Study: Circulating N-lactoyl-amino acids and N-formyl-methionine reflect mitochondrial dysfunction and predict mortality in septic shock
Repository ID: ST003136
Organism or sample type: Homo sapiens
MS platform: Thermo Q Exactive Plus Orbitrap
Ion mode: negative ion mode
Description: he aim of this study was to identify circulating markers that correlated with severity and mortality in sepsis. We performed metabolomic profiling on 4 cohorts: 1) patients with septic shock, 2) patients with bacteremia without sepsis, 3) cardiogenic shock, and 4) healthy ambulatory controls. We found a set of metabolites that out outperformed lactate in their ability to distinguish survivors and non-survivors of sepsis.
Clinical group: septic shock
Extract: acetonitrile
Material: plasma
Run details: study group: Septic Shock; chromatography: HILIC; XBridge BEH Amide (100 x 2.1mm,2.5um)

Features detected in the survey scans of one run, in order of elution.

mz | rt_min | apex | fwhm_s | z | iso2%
249.061 | 3.76 | 2.8e5 | 7 | - | -
145.014 | 3.76 | 2.6e5 | 11 | - | -
287.124 | 3.76 | 2.6e5 | 7 | 2 | -
158.046 | 3.76 | 2.4e5 | 6 | - | -
190.018 | 3.76 | 2.1e5 | 4 | - | -
284.991 | 3.76 | 2.0e5 | 11 | - | -
187.061 | 3.76 | 1.9e5 | 11 | - | -
305.055 | 3.76 | 1.9e5 | 7 | - | -
253.083 | 3.76 | 1.8e5 | 5 | - | -
112.040 | 3.76 | 1.7e5 | 18 | - | -
254.040 | 3.76 | 1.4e5 | 5 | - | -
92.975 | 3.76 | 1.3e5 | 32 | - | -
440.139 | 3.76 | 1.2e5 | 16 | - | -
155.046 | 3.76 | 9.9e4 | 7 | - | -
141.056 | 3.76 | 9.7e4 | 7 | - | -
248.064 | 3.76 | 9.4e4 | 18 | - | -
523.255 | 3.76 | 9.3e4 | 7 | - | -
122.025 | 3.76 | 7.7e4 | 35 | - | -
356.916 | 3.76 | 6.6e4 | 29 | - | -
336.062 | 3.76 | 5.8e4 | 5 | - | -
124.040 | 3.76 | 5.8e4 | 12 | - | -
136.040 | 3.76 | 5.3e4 | 21 | - | -
139.007 | 3.78 | 7.1e5 | 5 | - | -
230.997 | 3.78 | 5.7e5 | 5 | - | -
330.919 | 3.78 | 4.0e5 | 16 | 1 | -
100.004 | 3.78 | 3.3e5 | 7 | - | -
128.047 | 3.78 | 3.1e5 | 6 | - | -
149.097 | 3.78 | 2.5e5 | 5 | - | -
266.061 | 3.78 | 1.9e5 | 11 | - | -
328.998 | 3.78 | 1.9e5 | 10 | - | -
230.023 | 3.78 | 1.5e5 | 5 | - | -
464.302 | 3.78 | 1.4e5 | 10 | - | -
544.259 | 3.78 | 1.4e5 | 6 | - | -
328.002 | 3.78 | 1.0e5 | 7 | - | -
278.938 | 3.78 | 8.6e4 | 24 | - | -
164.023 | 3.78 | 8.3e4 | 6 | - | -
150.056 | 3.78 | 7.8e4 | 10 | - | -
179.028 | 3.78 | 7.2e4 | 6 | - | -
220.887 | 3.78 | 5.2e4 | 27 | - | -
267.035 | 3.78 | 5.0e4 | 19 | - | -
127.040 | 3.78 | 4.5e4 | 10 | - | -
168.041 | 3.78 | 3.9e4 | 8 | - | -
217.108 | 3.80 | 4.4e5 | 6 | - | -
243.160 | 3.80 | 2.2e5 | 8 | - | -
232.087 | 3.80 | 1.9e5 | 6 | - | -
137.024 | 3.80 | 1.8e5 | 13 | - | -
337.058 | 3.80 | 1.4e5 | 6 | - | -
325.165 | 3.80 | 1.4e5 | 5 | - | -
99.020 | 3.80 | 1.1e5 | 23 | - | -
259.013 | 3.80 | 1.0e5 | 7 | - | -
143.131 | 3.80 | 9.4e4 | 5 | - | -
327.163 | 3.80 | 9.0e4 | 5 | - | -
289.189 | 3.80 | 8.5e4 | 6 | - | -
424.028 | 3.80 | 7.8e4 | 5 | - | -
96.960 | 3.80 | 6.2e4 | 6 | - | -
177.041 | 3.80 | 5.3e4 | 11 | - | -
233.084 | 3.82 | 9.2e5 | 7 | 1 | -
207.014 | 3.82 | 5.0e5 | 11 | - | -
236.103 | 3.82 | 3.1e5 | 9 | - | -
157.027 | 3.82 | 2.8e5 | 11 | - | -
163.007 | 3.82 | 2.3e5 | 6 | - | -
272.099 | 3.82 | 2.1e5 | 6 | - | -
226.024 | 3.82 | 1.9e5 | 7 | - | -
242.044 | 3.82 | 1.8e5 | 7 | - | -
251.095 | 3.82 | 1.7e5 | 6 | - | -
206.017 | 3.82 | 1.3e5 | 11 | - | -
159.025 | 3.82 | 1.2e5 | 10 | - | -
204.088 | 3.82 | 1.2e5 | 5 | - | -
323.134 | 3.82 | 1.2e5 | 7 | - | -
355.068 | 3.82 | 1.2e5 | 6 | - | -
235.106 | 3.82 | 9.1e4 | 5 | - | -
144.103 | 3.82 | 9.1e4 | 6 | - | -
313.909 | 3.82 | 5.7e4 | 5 | - | -
221.067 | 3.82 | 3.7e4 | 16 | - | -
208.935 | 3.84 | 7.2e5 | 9 | - | -
100.023 | 3.84 | 5.4e5 | 5 | - | -
181.072 | 3.84 | 3.8e5 | 7 | - | -
539.250 | 3.84 | 3.4e5 | 5 | - | -
210.932 | 3.84 | 2.9e5 | 9 | - | -
144.013 | 3.84 | 2.6e5 | 6 | - | -
147.047 | 3.84 | 2.3e5 | 11 | - | -
121.051 | 3.84 | 2.0e5 | 9 | - | -
303.002 | 3.84 | 1.8e5 | 11 | - | -
229.119 | 3.84 | 1.3e5 | 6 | - | -
110.025 | 3.84 | 1.3e5 | 17 | - | -
183.016 | 3.84 | 1.3e5 | 6 | - | -
197.046 | 3.84 | 1.3e5 | 13 | - | -
532.093 | 3.84 | 1.2e5 | 6 | - | -
123.045 | 3.84 | 1.0e5 | 6 | - | -
261.001 | 3.84 | 9.2e4 | 6 | - | -
138.890 | 3.84 | 6.6e4 | 9 | - | -
411.055 | 3.84 | 6.6e4 | 6 | - | -
129.092 | 3.84 | 6.5e4 | 16 | - | -
146.051 | 3.84 | 6.3e4 | 6 | - | -
199.954 | 3.84 | 5.4e4 | 9 | - | -
269.031 | 3.84 | 5.3e4 | 6 | - | -
135.895 | 3.86 | 8.8e5 | 9 | - | -
496.094 | 3.86 | 8.5e5 | 6 | 1 | 61
509.276 | 3.86 | 8.1e5 | 6 | 1 | -
336.073 | 3.86 | 7.5e5 | 5 | - | -
160.936 | 3.86 | 7.4e5 | 5 | - | -
315.042 | 3.86 | 6.8e5 | 9 | 1 | -
168.832 | 3.86 | 5.1e5 | 9 | - | -
307.013 | 3.86 | 5.0e5 | 5 | - | -
132.900 | 3.86 | 4.0e5 | 9 | - | -
267.074 | 3.86 | 2.9e5 | 6 | - | -
137.892 | 3.86 | 2.7e5 | 9 | - | -
219.037 | 3.86 | 2.7e5 | 7 | - | -
267.124 | 3.86 | 2.6e5 | 6 | - | -
193.035 | 3.86 | 2.3e5 | 5 | - | -
303.050 | 3.86 | 2.3e5 | 5 | - | -
159.939 | 3.86 | 1.9e5 | 7 | - | -
238.913 | 3.86 | 1.8e5 | 5 | - | -
343.995 | 3.86 | 1.8e5 | 7 | - | -
234.931 | 3.86 | 1.6e5 | 11 | - | -
195.906 | 3.86 | 1.5e5 | 11 | - | -
222.968 | 3.86 | 1.5e5 | 11 | - | -
117.929 | 3.86 | 1.2e5 | 5 | - | -
214.997 | 3.86 | 1.1e5 | 11 | - | -
371.106 | 3.86 | 1.0e5 | 10 | - | -
125.900 | 3.86 | 9.6e4 | 18 | - | -
231.045 | 3.86 | 9.5e4 | 9 | - | -
158.871 | 3.86 | 8.6e4 | 16 | - | -
92.931 | 3.86 | 8.3e4 | 6 | - | -
357.084 | 3.86 | 6.8e4 | 9 | - | -
163.840 | 3.86 | 6.7e4 | 11 | - | -
170.829 | 3.86 | 6.3e4 | 9 | - | -
442.142 | 3.86 | 5.9e4 | 6 | - | -
114.031 | 3.86 | 5.1e4 | 9 | - | -
227.202 | 3.86 | 4.5e4 | 45 | - | -
175.072 | 3.89 | 9.1e5 | 4 | - | -
152.884 | 3.89 | 8.4e5 | 10 | - | -
150.887 | 3.89 | 8.0e5 | 11 | - | -
307.119 | 3.89 | 6.4e5 | 6 | 1 | -
213.017 | 3.89 | 6.4e5 | 9 | - | -
545.253 | 3.89 | 6.0e5 | 5 | 1 | 23
201.027 | 3.89 | 5.1e5 | 10 | - | -
269.067 | 3.89 | 4.1e5 | 5 | - | -
589.233 | 3.89 | 4.1e5 | 5 | 1 | -
247.057 | 3.89 | 4.0e5 | 5 | - | -
169.834 | 3.89 | 3.8e5 | 15 | - | -
308.078 | 3.89 | 3.8e5 | 5 | - | -
220.971 | 3.89 | 3.7e5 | 11 | - | -
276.978 | 3.89 | 3.6e5 | 12 | - | -
158.021 | 3.89 | 3.5e5 | 10 | - | -
174.964 | 3.89 | 3.4e5 | 12 | - | -
225.113 | 3.89 | 3.4e5 | 6 | - | -
115.015 | 3.89 | 3.4e5 | 12 | - | -
154.881 | 3.89 | 2.5e5 | 10 | - | -
215.015 | 3.89 | 1.9e5 | 9 | - | -
159.103 | 3.89 | 1.9e5 | 6 | - | -
627.375 | 3.89 | 1.7e5 | 5 | - | -
159.845 | 3.89 | 1.5e5 | 14 | - | -
300.182 | 3.89 | 1.5e5 | 4 | - | -
278.975 | 3.89 | 1.4e5 | 11 | - | -
298.043 | 3.89 | 1.4e5 | 5 | - | -
161.842 | 3.89 | 1.4e5 | 13 | - | -
479.229 | 3.89 | 1.3e5 | 6 | - | -
182.032 | 3.89 | 1.3e5 | 15 | - | -
294.994 | 3.89 | 1.3e5 | 12 | - | -
200.986 | 3.89 | 1.3e5 | 9 | - | -
235.068 | 3.89 | 1.2e5 | 9 | - | -
251.945 | 3.89 | 1.2e5 | 41 | - | -
275.982 | 3.89 | 1.0e5 | 6 | - | -
221.035 | 3.89 | 1.0e5 | 7 | - | -
114.936 | 3.89 | 9.4e4 | 8 | - | -
205.072 | 3.89 | 9.3e4 | 9 | - | -
173.968 | 3.89 | 8.7e4 | 14 | - | -
275.036 | 3.89 | 7.8e4 | 10 | - | -
273.092 | 3.89 | 7.6e4 | 9 | - | -
165.838 | 3.89 | 7.3e4 | 10 | - | -
414.097 | 3.89 | 7.2e4 | 9 | - | -
231.028 | 3.89 | 7.0e4 | 10 | - | -
236.953 | 3.89 | 6.8e4 | 11 | - | -
265.120 | 3.89 | 6.4e4 | 5 | - | -
277.978 | 3.89 | 5.9e4 | 10 | - | -
300.068 | 3.89 | 5.8e4 | 6 | - | -
398.104 | 3.89 | 5.8e4 | 6 | - | -
192.911 | 3.89 | 5.7e4 | 9 | - | -
373.102 | 3.89 | 5.1e4 | 6 | - | -
134.047 | 3.89 | 3.9e4 | 13 | - | -
268.801 | 3.91 | 7.8e5 | 10 | - | -
561.247 | 3.91 | 7.3e5 | 5 | - | -
82.954 | 3.91 | 6.3e5 | 19 | - | -
87.045 | 3.91 | 6.2e5 | 6 | - | -
210.842 | 3.91 | 5.3e5 | 11 | - | -
251.129 | 3.91 | 4.9e5 | 5 | - | -
270.798 | 3.91 | 4.9e5 | 9 | - | -
266.804 | 3.91 | 4.3e5 | 10 | - | -
98.967 | 3.91 | 4.3e5 | 16 | - | -
241.145 | 3.91 | 4.0e5 | 5 | - | -
208.845 | 3.91 | 3.9e5 | 10 | - | -
227.129 | 3.91 | 3.8e5 | 6 | - | -
611.215 | 3.91 | 3.4e5 | 5 | - | -
173.004 | 3.91 | 3.2e5 | 8 | - | -
295.121 | 3.91 | 2.9e5 | 4 | - | -
212.840 | 3.91 | 2.7e5 | 9 | - | -
255.160 | 3.91 | 2.4e5 | 9 | - | -
284.775 | 3.91 | 2.0e5 | 11 | - | -
261.089 | 3.91 | 1.9e5 | 10 | - | -
